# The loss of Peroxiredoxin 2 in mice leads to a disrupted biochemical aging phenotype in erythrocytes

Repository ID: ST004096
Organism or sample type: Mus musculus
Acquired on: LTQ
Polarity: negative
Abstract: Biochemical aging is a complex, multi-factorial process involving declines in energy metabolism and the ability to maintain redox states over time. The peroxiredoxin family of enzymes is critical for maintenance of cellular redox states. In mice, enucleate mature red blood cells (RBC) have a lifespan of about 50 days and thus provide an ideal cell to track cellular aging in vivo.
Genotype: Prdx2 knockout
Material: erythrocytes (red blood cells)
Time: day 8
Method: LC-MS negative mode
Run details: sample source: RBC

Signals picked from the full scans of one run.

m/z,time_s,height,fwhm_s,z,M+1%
723.8,341,5.8e3,7,-,-
678.6,341,5.5e3,3,-,-
472.3,341,3.8e3,4,-,-
489.4,341,3.1e3,3,-,-
452.4,341,1.4e4,2,-,-
169.2,341,1.4e4,6,-,-
310.6,341,1.1e4,7,-,-
393.0,341,1.1e4,5,-,-
474.4,341,7.9e3,5,-,-
663.8,341,7.8e3,7,-,-
651.8,341,7.4e3,8,-,-
419.5,341,7.3e3,2,-,-
263.3,341,5.8e3,6,-,-
555.1,341,3.9e3,6,-,-
772.6,341,3.6e3,4,-,-
535.5,341,3.3e3,3,-,-
458.3,341,2.7e3,6,-,-
369.3,342,1.1e4,5,-,-
412.7,342,1.1e4,4,-,-
248.2,342,8.0e3,4,-,-
664.7,342,8.0e3,6,-,-
323.4,342,8.0e3,4,-,-
842.5,342,7.3e3,4,-,-
261.5,342,5.9e3,4,-,-
457.2,342,5.5e3,4,-,-
355.7,342,4.5e3,3,-,-
586.6,342,4.2e3,3,-,-
803.3,342,1.1e4,5,-,-
303.3,342,9.4e3,13,-,-
515.8,342,9.4e3,2,-,-
495.1,342,7.6e3,4,-,-
374.8,342,7.3e3,8,-,-
471.5,342,6.1e3,4,-,-
358.3,342,5.8e3,11,-,-
397.0,342,5.5e3,4,-,-
705.3,342,5.1e3,3,-,-
796.4,342,3.9e3,3,-,-
363.0,342,1.1e4,7,-,-
343.3,342,9.9e3,9,-,-
654.7,342,4.8e3,2,-,-
